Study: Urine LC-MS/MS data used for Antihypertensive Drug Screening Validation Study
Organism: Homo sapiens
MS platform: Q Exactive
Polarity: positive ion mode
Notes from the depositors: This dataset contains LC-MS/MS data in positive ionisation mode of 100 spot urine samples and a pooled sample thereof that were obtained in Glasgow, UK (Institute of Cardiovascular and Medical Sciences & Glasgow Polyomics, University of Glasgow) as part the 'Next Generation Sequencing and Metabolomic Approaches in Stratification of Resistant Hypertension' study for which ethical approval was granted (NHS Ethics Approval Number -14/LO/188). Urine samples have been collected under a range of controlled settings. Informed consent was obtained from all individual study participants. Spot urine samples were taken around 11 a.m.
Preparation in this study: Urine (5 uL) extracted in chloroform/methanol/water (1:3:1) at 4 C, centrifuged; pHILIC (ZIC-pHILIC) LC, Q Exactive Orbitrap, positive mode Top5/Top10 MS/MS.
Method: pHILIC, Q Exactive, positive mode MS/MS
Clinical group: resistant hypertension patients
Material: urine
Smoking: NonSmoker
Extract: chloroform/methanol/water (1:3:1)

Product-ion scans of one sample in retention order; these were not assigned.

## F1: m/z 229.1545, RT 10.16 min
major (> 33 %)	70.0651, 229.1534
moderate (8–33 %)	58.0652, 142.0866
minor (≤ 8 %)	60.0811, 68.0497, 96.0442, 96.0811, 97.0477, 114.0554, 114.0911, 124.0749

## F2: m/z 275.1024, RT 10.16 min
major (> 33 %)	138.0555
moderate (8–33 %)	94.0651, 110.0598, 234.0772
minor (≤ 8 %)	144.9930

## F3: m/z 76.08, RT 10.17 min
major (> 33 %)	58.0656, 59.0731

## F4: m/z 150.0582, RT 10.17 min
major (> 33 %)	56.0498, 61.0109, 133.0320
moderate (8–33 %)	60.0898, 104.0531, 141.8620

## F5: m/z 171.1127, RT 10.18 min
major (> 33 %)	125.1078, 171.1135
moderate (8–33 %)	72.0447, 108.0808
minor (≤ 8 %)	55.0543, 57.0574, 84.0810, 89.0707, 98.0233, 100.1125, 130.1600

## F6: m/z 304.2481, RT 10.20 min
major (> 33 %)	69.0700, 111.1164
moderate (8–33 %)	55.0547, 199.1682
minor (≤ 8 %)	53.0027, 83.0851

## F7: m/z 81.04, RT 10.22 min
major (> 33 %)	53.9978, 54.0343

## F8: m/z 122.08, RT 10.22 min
major (> 33 %)	61.0399, 62.0371, 62.0431

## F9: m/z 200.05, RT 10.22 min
major (> 33 %)	56.9652, 135.0079
moderate (8–33 %)	98.9867, 116.9966, 153.0183, 177.0309
minor (≤ 8 %)	70.0727, 71.9518, 95.9649, 110.1233, 114.0946, 118.9992, 158.0229, 159.0186, 182.0176, 182.1552

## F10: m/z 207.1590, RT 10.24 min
major (> 33 %)	57.0701, 89.0595
moderate (8–33 %)	55.0547, 101.0964, 133.0859, 151.0959
minor (≤ 8 %)	66.0340, 70.9533, 73.0650, 83.0607, 83.0858, 93.9837, 107.0604, 119.8771, 120.0802, 165.1131

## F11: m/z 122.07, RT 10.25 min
major (> 33 %)	61.0398, 62.0370, 62.0431

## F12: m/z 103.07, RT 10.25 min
major (> 33 %)	61.0398, 62.0431
moderate (8–33 %)	62.0370

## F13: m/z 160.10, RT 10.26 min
major (> 33 %)	116.0473
moderate (8–33 %)	160.0965
minor (≤ 8 %)	72.0810, 114.0911, 142.0866

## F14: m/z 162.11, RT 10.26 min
major (> 33 %)	58.0656, 162.1118
moderate (8–33 %)	59.0731, 61.0397
minor (≤ 8 %)	60.0810, 102.8505, 105.8892, 118.9082, 119.8833

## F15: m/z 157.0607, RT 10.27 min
major (> 33 %)	82.0526, 83.0601, 111.0554
moderate (8–33 %)	111.0921, 157.0609
minor (≤ 8 %)	56.0498, 81.0447

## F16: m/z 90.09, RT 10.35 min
major (> 33 %)	72.0805, 90.0912
moderate (8–33 %)	70.0650
minor (≤ 8 %)	57.0574

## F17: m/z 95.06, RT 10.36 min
major (> 33 %)	53.9977, 54.0343, 95.0600
moderate (8–33 %)	68.0497

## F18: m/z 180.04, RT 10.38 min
major (> 33 %)	56.9652
moderate (8–33 %)	97.9910, 116.0022
minor (≤ 8 %)	105.0335, 134.0125

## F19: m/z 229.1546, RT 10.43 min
major (> 33 %)	70.0651, 229.1533
moderate (8–33 %)	58.0652, 142.0867
minor (≤ 8 %)	60.0812, 68.0497, 96.0810, 114.0556, 114.0911, 132.0652

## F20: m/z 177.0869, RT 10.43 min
major (> 33 %)	70.0650, 71.0492
moderate (8–33 %)	131.0815, 160.0603
minor (≤ 8 %)	88.0753, 99.0437, 114.0553, 117.0546, 134.0816, 177.0869

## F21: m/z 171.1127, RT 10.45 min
major (> 33 %)	125.1078, 171.1135
moderate (8–33 %)	57.0575, 72.0446, 108.0807
minor (≤ 8 %)	55.0543, 56.0498, 84.0803, 89.0711, 154.0863

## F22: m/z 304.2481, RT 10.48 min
major (> 33 %)	69.0701, 111.1165
moderate (8–33 %)	55.0544, 199.1686
minor (≤ 8 %)	53.0025, 71.0492, 83.0851

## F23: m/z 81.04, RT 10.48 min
major (> 33 %)	54.0343
moderate (8–33 %)	53.9978

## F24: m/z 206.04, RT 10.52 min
major (> 33 %)	132.0437, 178.0497, 206.0440
moderate (8–33 %)	104.0491, 189.0735
minor (≤ 8 %)	53.0389, 88.0229, 119.0683, 148.0870

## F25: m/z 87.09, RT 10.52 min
major (> 33 %)	70.0651
moderate (8–33 %)	87.0920
minor (≤ 8 %)	53.0389

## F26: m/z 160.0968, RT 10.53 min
major (> 33 %)	160.0969
moderate (8–33 %)	58.0653, 88.0756
minor (≤ 8 %)	70.0651, 72.0805, 82.0653, 100.0755, 102.0548, 114.0913, 142.0867

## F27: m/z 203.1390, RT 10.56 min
major (> 33 %)	100.0755, 203.1382
moderate (8–33 %)	72.0445, 126.0916
minor (≤ 8 %)	58.0656, 70.0650, 84.0810, 98.0601, 112.1119, 125.1077, 129.1378, 185.1293, 186.1126

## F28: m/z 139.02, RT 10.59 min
major (> 33 %)	56.9652
moderate (8–33 %)	111.0632
minor (≤ 8 %)	70.0656, 93.0446, 95.0602, 95.0690, 97.9912, 98.0962, 104.0793, 111.0554, 116.8352, 121.0395

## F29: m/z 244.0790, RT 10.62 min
major (> 33 %)	112.0511, 244.0776
moderate (8–33 %)	70.0650, 128.9543
minor (≤ 8 %)	57.0480

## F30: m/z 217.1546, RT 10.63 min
major (> 33 %)	84.0804, 217.1535
moderate (8–33 %)	130.0854
minor (≤ 8 %)	56.0498, 58.0651, 67.0545, 85.0643, 86.0960, 98.0961, 114.1281, 126.0917, 129.1378, 130.1221, 175.1451

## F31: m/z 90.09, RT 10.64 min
major (> 33 %)	72.0805, 90.0913
moderate (8–33 %)	70.0650
minor (≤ 8 %)	57.0574

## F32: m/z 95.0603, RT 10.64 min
major (> 33 %)	53.9977, 54.0343, 95.0601
moderate (8–33 %)	68.0496
minor (≤ 8 %)	67.0289

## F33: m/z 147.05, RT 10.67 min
major (> 33 %)	64.9274, 123.9636
moderate (8–33 %)	101.0789
minor (≤ 8 %)	61.0108, 83.0686, 86.0597, 105.9532

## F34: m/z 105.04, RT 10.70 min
major (> 33 %)	59.0688
moderate (8–33 %)	58.0655, 59.0623
minor (≤ 8 %)	70.0650

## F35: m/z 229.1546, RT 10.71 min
major (> 33 %)	70.0650, 229.1535
moderate (8–33 %)	58.0656, 142.0865
minor (≤ 8 %)	59.0731, 60.0811, 68.0498, 96.0810, 114.0555, 114.0912, 124.0750, 132.0652

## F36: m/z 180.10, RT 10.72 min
major (> 33 %)	56.9652, 180.1017
moderate (8–33 %)	107.0730, 116.0020
minor (≤ 8 %)	74.9754, 92.0497, 97.9910, 105.0335, 120.0803

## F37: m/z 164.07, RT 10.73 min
major (> 33 %)	61.0109, 119.0165, 147.0481
moderate (8–33 %)	73.0107, 87.0443, 100.0242, 101.0059, 118.0351
minor (≤ 8 %)	69.0335

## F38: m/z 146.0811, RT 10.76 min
major (> 33 %)	82.0654, 100.0755, 146.0805
minor (≤ 8 %)	62.9289, 67.0419, 72.0805, 122.9694, 128.0700

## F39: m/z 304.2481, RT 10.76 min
major (> 33 %)	69.0701, 111.1165
moderate (8–33 %)	55.0544, 199.1685
minor (≤ 8 %)	53.0024, 71.0492, 83.0851

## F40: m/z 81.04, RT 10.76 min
major (> 33 %)	53.9979, 54.0343
minor (≤ 8 %)	53.0181

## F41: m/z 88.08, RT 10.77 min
major (> 33 %)	70.0650, 71.0606

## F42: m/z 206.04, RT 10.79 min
major (> 33 %)	132.0436, 178.0496
moderate (8–33 %)	104.0490
minor (≤ 8 %)	53.0389, 61.0108, 83.9481, 105.0325, 148.0494, 148.0887, 160.0411

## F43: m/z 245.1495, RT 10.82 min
major (> 33 %)	70.0650, 245.1481
moderate (8–33 %)	58.0656, 60.0810, 100.0755, 114.0553
minor (≤ 8 %)	71.0685, 84.0810, 125.1077, 140.0682, 204.7931

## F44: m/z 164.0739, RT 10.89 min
major (> 33 %)	61.0109, 147.0479
moderate (8–33 %)	73.0105, 87.0441, 100.0243, 118.0349, 119.0164
minor (≤ 8 %)	69.0335, 101.0059

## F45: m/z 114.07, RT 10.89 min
major (> 33 %)	86.0597, 86.0711
moderate (8–33 %)	65.9653
minor (≤ 8 %)	54.0387

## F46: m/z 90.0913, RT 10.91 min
major (> 33 %)	72.0805, 90.0913
moderate (8–33 %)	70.0649
minor (≤ 8 %)	57.0574

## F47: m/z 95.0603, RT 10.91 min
major (> 33 %)	53.9978, 54.0343, 95.0602
moderate (8–33 %)	68.0493

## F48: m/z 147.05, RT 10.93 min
major (> 33 %)	64.9274, 123.9649, 130.1093
minor (≤ 8 %)	60.0558, 61.0107, 105.9544, 119.0165, 121.9667, 124.0867, 131.1117, 147.0464

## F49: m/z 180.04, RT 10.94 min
major (> 33 %)	56.9652
moderate (8–33 %)	77.0058, 94.0320, 97.9911, 116.0022
minor (≤ 8 %)	74.9753, 105.0335

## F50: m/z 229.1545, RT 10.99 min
major (> 33 %)	70.0651, 229.1534
moderate (8–33 %)	58.0653, 142.0867
minor (≤ 8 %)	60.0811, 68.0497, 96.0812, 114.0556, 114.0912

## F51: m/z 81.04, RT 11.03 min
major (> 33 %)	54.0340
moderate (8–33 %)	53.9978

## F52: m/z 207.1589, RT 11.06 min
major (> 33 %)	57.0702, 89.0597
moderate (8–33 %)	55.0543, 101.0955, 133.0860
minor (≤ 8 %)	83.0852, 89.0349, 105.0458, 124.0868, 150.1806, 151.0960, 165.1131

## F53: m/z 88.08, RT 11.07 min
major (> 33 %)	71.0607
moderate (8–33 %)	70.0651

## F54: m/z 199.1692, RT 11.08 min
major (> 33 %)	69.0700, 111.1164
moderate (8–33 %)	53.0024, 55.0544
minor (≤ 8 %)	74.0964, 83.0851, 110.0718

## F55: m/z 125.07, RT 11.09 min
major (> 33 %)	96.0683, 97.0758, 125.0706
moderate (8–33 %)	81.0447
minor (≤ 8 %)	95.0601

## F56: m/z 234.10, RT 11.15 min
major (> 33 %)	62.9294, 187.8828, 210.8995
moderate (8–33 %)	144.9927, 198.0767
minor (≤ 8 %)	55.0183, 169.8721, 216.0861

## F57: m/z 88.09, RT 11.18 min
major (> 33 %)	71.0606, 88.0870
moderate (8–33 %)	70.0650

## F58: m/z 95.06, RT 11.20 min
major (> 33 %)	53.9979, 54.0344, 95.0603
moderate (8–33 %)	68.0497

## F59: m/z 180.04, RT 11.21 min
major (> 33 %)	56.9652
moderate (8–33 %)	97.9911, 116.0022
minor (≤ 8 %)	105.0336

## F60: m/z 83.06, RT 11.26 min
major (> 33 %)	60.0558
moderate (8–33 %)	71.0605
minor (≤ 8 %)	55.0543, 74.0964, 83.0607

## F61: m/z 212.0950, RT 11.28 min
major (> 33 %)	212.0959
moderate (8–33 %)	58.0652, 72.0806, 123.0109
minor (≤ 8 %)	53.0023, 59.0494, 70.0649, 88.0755, 90.0913, 141.0227, 168.0679

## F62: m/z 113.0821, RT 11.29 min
major (> 33 %)	68.0242, 71.0607, 113.0819
moderate (8–33 %)	96.0559
minor (≤ 8 %)	70.0399, 70.0649, 95.0601, 96.0640, 96.0809

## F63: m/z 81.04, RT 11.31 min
major (> 33 %)	53.9978, 54.0343

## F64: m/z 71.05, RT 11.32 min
major (> 33 %)	55.0296, 56.0371
moderate (8–33 %)	55.2302, 64.9066, 65.9684

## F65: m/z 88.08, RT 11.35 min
major (> 33 %)	71.0606
minor (≤ 8 %)	70.0650

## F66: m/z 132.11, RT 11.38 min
major (> 33 %)	60.0559, 61.0530, 61.0593, 72.0637, 73.0667
moderate (8–33 %)	62.0560, 71.0606, 72.0573, 73.0611, 86.0476, 86.0543, 89.0843, 89.0899, 90.0872, 115.0824, 115.0894, 132.1067
minor (≤ 8 %)	69.0275

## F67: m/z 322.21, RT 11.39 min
major (> 33 %)	130.1092
moderate (8–33 %)	60.0559, 71.0606, 85.0509
minor (≤ 8 %)	68.0247, 88.0863, 92.8932, 113.0818, 125.0228, 241.9937

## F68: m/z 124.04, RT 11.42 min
major (> 33 %)	74.9532, 78.0339, 83.0600, 106.0330, 124.0423

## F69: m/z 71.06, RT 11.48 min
major (> 33 %)	71.0606
moderate (8–33 %)	55.0295, 56.0372
minor (≤ 8 %)	50.7996, 52.7104, 54.0346, 60.1327, 63.7020, 67.2633

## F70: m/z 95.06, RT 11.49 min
major (> 33 %)	53.9979, 54.0343, 95.0601
moderate (8–33 %)	68.0497
minor (≤ 8 %)	86.0461

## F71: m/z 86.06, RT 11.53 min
major (> 33 %)	69.0216, 69.0275
moderate (8–33 %)	68.0241, 86.0597

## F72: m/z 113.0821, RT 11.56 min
major (> 33 %)	68.0243, 71.0606, 113.0819
moderate (8–33 %)	96.0560
minor (≤ 8 %)	70.0399

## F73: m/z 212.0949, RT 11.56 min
major (> 33 %)	212.0959
moderate (8–33 %)	58.0653, 72.0806, 90.0915, 123.0109
minor (≤ 8 %)	53.0023, 59.0496, 70.0650, 86.0960, 88.0756, 141.0211, 168.0685

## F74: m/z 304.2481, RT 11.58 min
major (> 33 %)	69.0701, 111.1165
moderate (8–33 %)	53.0025, 55.0545, 199.1686
minor (≤ 8 %)	71.0492, 83.0853
